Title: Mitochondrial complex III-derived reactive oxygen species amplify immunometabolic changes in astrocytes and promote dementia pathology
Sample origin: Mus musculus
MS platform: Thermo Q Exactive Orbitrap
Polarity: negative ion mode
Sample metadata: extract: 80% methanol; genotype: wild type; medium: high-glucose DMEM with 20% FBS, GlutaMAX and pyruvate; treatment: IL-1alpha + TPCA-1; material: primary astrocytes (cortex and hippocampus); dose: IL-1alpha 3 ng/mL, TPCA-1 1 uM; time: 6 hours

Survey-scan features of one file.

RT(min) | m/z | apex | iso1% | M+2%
0.52 | 106.041 | 2.4e6 | - | -
0.67 | 91.030 | 6.3e5 | - | -
0.67 | 135.020 | 5.8e5 | 7 | -
0.78 | 132.057 | 1.1e6 | 8 | -
0.78 | 121.052 | 4.9e5 | - | -
0.78 | 107.036 | 4.9e5 | - | -
0.78 | 163.062 | 4.6e5 | - | -
0.78 | 145.052 | 4.6e5 | - | -
0.78 | 171.067 | 4.3e5 | - | -
0.87 | 91.030 | 7.0e5 | - | -
0.87 | 85.004 | 4.9e5 | - | -
0.89 | 141.017 | 1.3e6 | - | -
1.23 | 107.036 | 6.7e5 | - | -
1.23 | 91.030 | 6.4e5 | - | -
1.34 | 106.041 | 4.5e6 | 5 | -
1.34 | 83.025 | 2.2e6 | 3 | -
1.34 | 109.041 | 2.1e6 | 4 | -
1.34 | 124.051 | 1.9e6 | 5 | -
1.34 | 107.036 | 1.6e6 | - | -
1.34 | 141.017 | 1.5e6 | - | -
1.34 | 132.057 | 1.5e6 | 8 | 3
1.34 | 121.052 | 1.1e6 | - | -
1.34 | 123.056 | 1.0e6 | 5 | 9
1.34 | 120.057 | 9.4e5 | 6 | -
1.34 | 136.051 | 9.1e5 | 7 | -
1.34 | 91.030 | 8.7e5 | 7 | -
1.34 | 163.062 | 8.5e5 | - | -
1.34 | 148.052 | 8.4e5 | - | -
1.34 | 97.041 | 8.2e5 | - | -
1.34 | 150.067 | 8.0e5 | 8 | -
1.34 | 145.052 | 7.7e5 | 7 | 8
1.34 | 134.036 | 7.5e5 | - | -
1.34 | 133.052 | 6.8e5 | 7 | -
1.34 | 82.041 | 6.7e5 | - | -
1.34 | 118.041 | 6.1e5 | - | -
1.34 | 122.036 | 5.8e5 | - | -
1.34 | 135.068 | 5.7e5 | - | -
1.34 | 177.078 | 5.7e5 | 9 | -
1.34 | 147.068 | 5.5e5 | - | -
1.34 | 105.046 | 5.4e5 | 6 | 42
1.34 | 138.067 | 5.2e5 | - | -
1.34 | 134.072 | 5.1e5 | - | -
1.34 | 175.062 | 5.1e5 | - | -
1.34 | 108.057 | 5.0e5 | - | -
1.34 | 159.067 | 4.9e5 | - | -
1.34 | 92.025 | 4.7e5 | - | -
1.34 | 130.041 | 4.5e5 | - | -
1.38 | 155.002 | 6.1e5 | - | -
1.45 | 141.017 | 1.5e6 | - | -
1.47 | 136.051 | 6.2e5 | - | -
1.73 | 141.017 | 1.5e6 | - | -
1.73 | 473.282 | 5.0e5 | 35 | -
1.79 | 818.591 | 5.3e5 | 50 | 10
1.79 | 840.575 | 5.1e5 | 55 | 23
1.79 | 866.591 | 5.0e5 | 53 | -
1.87 | 331.264 | 7.5e5 | 30 | -
1.89 | 395.243 | 1.8e6 | 24 | 3
1.89 | 327.233 | 1.6e6 | 22 | 3
1.89 | 265.148 | 1.1e6 | 12 | 5
1.89 | 273.127 | 9.6e5 | 22 | -
1.89 | 329.248 | 8.3e5 | 27 | -
1.95 | 283.264 | 9.8e6 | 20 | 2
1.95 | 303.233 | 5.0e6 | 21 | 2
1.95 | 305.248 | 7.9e5 | 24 | -
1.97 | 281.248 | 5.1e6 | 22 | 4
1.97 | 279.233 | 1.5e6 | 19 | -
1.97 | 431.220 | 5.6e5 | - | -
1.99 | 255.233 | 1.4e7 | 17 | 1
2.01 | 253.217 | 1.7e6 | 16 | 5
2.05 | 227.201 | 1.7e6 | 16 | -
2.05 | 239.129 | 8.7e5 | 14 | -
2.05 | 241.217 | 5.3e5 | 16 | -
2.07 | 119.035 | 1.7e6 | - | -
2.15 | 199.170 | 1.6e6 | 13 | -
2.18 | 582.377 | 4.8e5 | 35 | 7
2.24 | 554.346 | 9.1e5 | 28 | 6
2.26 | 141.017 | 1.8e6 | - | -
2.30 | 155.002 | 5.2e5 | - | -
2.32 | 171.139 | 5.4e5 | 10 | -
2.34 | 141.017 | 1.8e6 | - | -
2.45 | 157.123 | 1.1e6 | 10 | -
2.51 | 155.002 | 5.2e5 | - | -
2.56 | 278.040 | 2.3e6 | 13 | 4
2.58 | 141.017 | 2.0e6 | - | -
2.64 | 143.108 | 6.6e5 | 8 | -
2.67 | 187.007 | 9.7e5 | 8 | 5
2.75 | 141.017 | 2.0e6 | - | -
2.91 | 242.176 | 5.0e5 | 14 | -
2.93 | 107.036 | 4.6e5 | - | -
2.99 | 141.017 | 2.4e6 | - | -
3.16 | 112.986 | 1.8e7 | 2 | 1
3.27 | 83.025 | 1.0e6 | - | -
3.29 | 141.017 | 2.3e6 | - | -
3.31 | 155.002 | 5.0e5 | - | -
3.38 | 141.017 | 2.3e6 | - | -
3.38 | 129.056 | 2.2e6 | 7 | -
3.48 | 155.002 | 4.7e5 | - | -
3.59 | 155.002 | 4.8e5 | - | -
3.66 | 141.017 | 2.4e6 | - | -
3.68 | 112.999 | 7.8e5 | - | -
3.88 | 141.017 | 2.5e6 | - | -
3.92 | 155.002 | 4.7e5 | 3 | -
4.06 | 168.066 | 2.1e6 | - | -
4.14 | 141.017 | 2.4e6 | - | -
4.16 | 168.066 | 3.1e6 | 9 | -
4.45 | 353.048 | 6.0e6 | 21 | 4
4.66 | 155.002 | 4.4e5 | - | -
4.71 | 141.017 | 2.6e6 | - | -
4.71 | 111.020 | 9.7e5 | 5 | -
5.11 | 141.017 | 2.9e6 | - | -
5.35 | 178.051 | 1.5e6 | - | -
5.35 | 83.025 | 1.2e6 | - | -
5.37 | 132.057 | 6.9e5 | 7 | -
5.37 | 107.036 | 5.0e5 | - | -
5.70 | 132.057 | 1.4e6 | - | -
5.70 | 107.036 | 1.1e6 | - | -
5.70 | 148.052 | 7.6e5 | - | -
5.70 | 121.052 | 7.6e5 | - | -
5.70 | 145.051 | 6.5e5 | - | -
5.70 | 171.067 | 5.8e5 | - | -
5.70 | 120.057 | 5.8e5 | - | -
5.70 | 150.067 | 5.3e5 | - | -
5.70 | 159.067 | 5.2e5 | - | -
5.70 | 133.052 | 4.7e5 | - | -
5.74 | 112.052 | 2.6e6 | 5 | -
5.83 | 107.036 | 5.7e5 | - | -
5.83 | 121.052 | 4.5e5 | - | -
5.91 | 132.057 | 2.7e6 | 7 | -
5.91 | 107.036 | 2.6e6 | - | -
5.91 | 109.041 | 2.6e6 | 4 | -
5.91 | 121.052 | 1.9e6 | - | -
5.91 | 106.041 | 1.8e6 | 5 | -
5.91 | 148.052 | 1.4e6 | 7 | -
5.91 | 136.051 | 1.4e6 | - | -
5.91 | 112.986 | 1.3e6 | - | -
5.91 | 123.056 | 1.2e6 | 6 | -
5.91 | 145.052 | 1.1e6 | - | -
5.91 | 150.067 | 1.1e6 | - | -
5.91 | 120.057 | 1.1e6 | - | -
5.91 | 159.067 | 9.7e5 | - | -
5.91 | 171.067 | 9.3e5 | - | -
5.91 | 82.041 | 8.5e5 | - | -
5.91 | 133.052 | 8.1e5 | - | -
5.91 | 232.975 | 8.0e5 | - | -
5.91 | 134.036 | 7.2e5 | - | -
5.91 | 147.067 | 6.5e5 | - | -
5.91 | 131.036 | 6.5e5 | - | -
5.91 | 162.067 | 6.4e5 | - | -
5.91 | 122.036 | 6.2e5 | - | -
5.91 | 130.041 | 6.1e5 | - | -
5.91 | 163.062 | 5.9e5 | - | -
5.91 | 173.083 | 5.6e5 | - | -
5.91 | 135.068 | 5.5e5 | - | -
5.91 | 157.052 | 5.5e5 | - | -
5.91 | 91.030 | 5.5e5 | - | -
5.91 | 118.041 | 5.1e5 | - | -
5.91 | 175.062 | 5.0e5 | - | -
5.91 | 138.067 | 4.9e5 | - | -
5.91 | 177.078 | 4.7e5 | - | -
5.91 | 146.072 | 4.6e5 | - | -
5.91 | 155.002 | 4.6e5 | - | -
5.93 | 141.017 | 4.8e6 | - | -
6.19 | 141.017 | 4.4e6 | - | -
6.32 | 135.031 | 1.6e6 | 6 | -
6.41 | 155.002 | 4.5e5 | - | -
6.62 | 192.033 | 5.7e6 | 6 | 5
6.64 | 164.071 | 4.1e7 | - | -
6.64 | 114.056 | 5.0e5 | 8 | -
6.66 | 103.040 | 6.8e5 | 5 | -
6.69 | 179.035 | 2.0e6 | 10 | -
6.69 | 388.086 | 4.8e5 | 24 | 15
6.71 | 164.071 | 4.8e7 | 10 | -
6.71 | 306.083 | 1.2e6 | 19 | 13
6.71 | 246.074 | 6.4e5 | - | -
6.73 | 87.009 | 4.4e6 | - | -
6.73 | 147.045 | 8.9e5 | 9 | -
6.79 | 155.002 | 5.1e5 | 3 | -
6.91 | 87.009 | 1.1e7 | 3 | 1
6.93 | 130.082 | 4.7e5 | - | -
6.97 | 130.087 | 8.4e7 | 7 | -
6.97 | 155.002 | 5.7e5 | - | -
7.01 | 132.012 | 9.8e5 | 4 | 6
7.01 | 130.082 | 5.2e5 | - | -
7.07 | 165.077 | 5.0e5 | - | -
7.13 | 281.099 | 4.7e5 | 12 | -
7.15 | 218.103 | 1.1e7 | 10 | 1
7.29 | 196.072 | 4.8e5 | 9 | -
7.29 | 88.004 | 4.4e5 | - | -
7.31 | 155.002 | 5.8e5 | - | -
7.34 | 272.099 | 1.4e6 | 17 | 14
7.34 | 354.102 | 4.9e5 | 23 | -
7.36 | 212.090 | 9.2e5 | - | -
7.36 | 130.051 | 5.8e5 | 7 | -
7.46 | 144.066 | 6.1e5 | 8 | -
7.48 | 166.018 | 1.4e6 | 5 | 5
7.48 | 190.018 | 7.0e5 | 7 | 5
7.48 | 181.072 | 6.8e5 | 7 | -
7.61 | 181.050 | 8.4e5 | 10 | -
7.67 | 103.040 | 6.4e5 | 5 | -
7.69 | 203.082 | 6.8e6 | 12 | 1
